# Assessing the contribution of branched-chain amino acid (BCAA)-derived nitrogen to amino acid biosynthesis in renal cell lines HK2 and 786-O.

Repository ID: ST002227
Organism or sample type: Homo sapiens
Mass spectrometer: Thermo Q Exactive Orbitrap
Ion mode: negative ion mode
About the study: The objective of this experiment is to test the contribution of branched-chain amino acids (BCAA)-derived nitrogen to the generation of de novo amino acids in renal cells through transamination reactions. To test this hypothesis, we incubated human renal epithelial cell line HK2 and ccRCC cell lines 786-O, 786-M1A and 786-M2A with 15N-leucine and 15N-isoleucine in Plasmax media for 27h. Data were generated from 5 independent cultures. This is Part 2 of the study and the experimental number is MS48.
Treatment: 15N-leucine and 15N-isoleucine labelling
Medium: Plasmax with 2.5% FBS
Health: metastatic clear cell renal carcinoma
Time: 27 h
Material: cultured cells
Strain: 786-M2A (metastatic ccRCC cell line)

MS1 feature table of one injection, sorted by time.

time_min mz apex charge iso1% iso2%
10.31 273.882 1.0e5 - - -
10.31 400.867 1.0e5 - - -
10.31 222.914 1.0e5 - - -
10.31 196.903 8.5e4 - - -
10.31 332.858 8.3e4 - - -
10.31 222.764 8.3e4 - - -
10.31 262.907 7.7e4 - - -
10.31 328.878 6.5e4 - - -
10.31 268.924 6.3e4 - - -
10.31 341.108 5.3e4 - - -
10.31 312.913 5.1e4 - - -
10.33 96.969 8.0e5 - - -
10.33 121.029 7.8e5 - - -
10.33 125.900 7.8e5 1 9 -
10.33 103.999 4.8e5 - - -
10.33 146.966 4.3e5 - - -
10.33 144.975 3.8e5 - - -
10.33 162.960 2.6e5 - - -
10.33 176.817 1.9e5 - - -
10.33 334.896 1.3e5 - - -
10.33 140.919 1.3e5 - - -
10.33 180.812 1.2e5 - - -
10.33 117.928 1.1e5 - - -
10.33 140.978 7.7e4 - - -
10.35 90.971 9.4e5 - - -
10.35 208.934 8.3e5 - - -
10.35 134.865 8.0e5 - - -
10.35 134.894 5.3e5 - - -
10.35 210.931 3.7e5 - - -
10.35 286.911 3.5e5 - - -
10.35 136.863 3.2e5 - - -
10.35 178.815 2.8e5 - - -
10.35 223.798 2.4e5 - - -
10.35 288.908 1.6e5 - - -
10.35 221.800 1.6e5 - - -
10.35 225.795 1.5e5 - - -
10.35 183.082 1.4e5 - - -
10.35 209.934 1.0e5 - - -
10.35 116.959 7.7e4 - - -
10.35 330.861 7.7e4 - - -
10.37 99.045 4.7e5 - - -
10.37 195.905 2.8e5 - - -
10.37 310.901 2.3e5 1 27 -
10.37 252.883 1.8e5 - - -
10.37 292.891 1.3e5 - - -
10.37 350.860 8.3e4 - - -
10.37 477.986 5.3e4 - - -
10.39 170.996 5.7e5 - - -
10.39 128.035 5.6e5 - - -
10.39 235.953 4.3e5 - - -
10.39 313.930 3.6e5 - - -
10.39 664.117 2.4e5 1 44 -
10.39 254.881 2.0e5 - - -
10.39 372.022 1.8e5 - - -
10.39 335.010 1.4e5 - - -
10.39 456.005 8.2e4 - - -
10.39 412.987 7.8e4 - - -
10.39 391.907 7.1e4 - - -
10.39 260.023 5.0e4 - - -
10.41 278.000 4.2e5 - - -
10.41 350.040 3.4e5 - - -
10.41 76.521 1.8e5 - - -
10.41 411.089 1.6e5 - - -
10.41 265.019 1.3e5 - - -
10.41 117.055 1.1e5 - - -
10.41 351.036 9.5e4 - - -
10.41 113.061 8.8e4 - - -
10.41 336.898 7.8e4 - - -
10.41 347.052 7.6e4 - - -
10.41 321.130 7.5e4 - - -
10.43 679.105 1.8e5 1 64 38
10.43 242.103 1.3e5 - - -
10.43 244.119 1.1e5 - - -
10.43 215.092 1.0e5 - - -
10.43 184.061 9.5e4 - - -
10.43 175.061 7.8e4 - - -
10.43 245.103 6.6e4 - - -
10.43 174.077 6.2e4 - - -
10.45 145.123 2.4e5 - - -
10.45 321.007 1.8e5 - - -
10.45 366.989 1.8e5 - - -
10.45 94.993 1.6e5 - - -
10.45 368.988 1.0e5 - - -
10.45 139.975 7.5e4 - - -
10.47 406.001 3.7e5 1 38 -
10.47 346.055 3.0e5 - - -
10.47 114.936 2.8e5 - - -
10.47 321.087 2.8e5 - - -
10.47 306.144 1.1e5 - - -
10.47 145.050 1.1e5 - - -
10.47 260.088 1.0e5 - - -
10.47 289.062 9.8e4 - - -
10.47 173.045 9.2e4 - - -
10.47 153.066 9.2e4 - - -
10.49 329.054 6.7e5 1 21 -
10.49 304.060 2.9e5 - - -
10.49 80.012 2.2e5 - - -
10.49 344.023 2.2e5 - - -
10.49 386.002 2.1e5 - - -
10.49 254.078 1.8e5 - - -
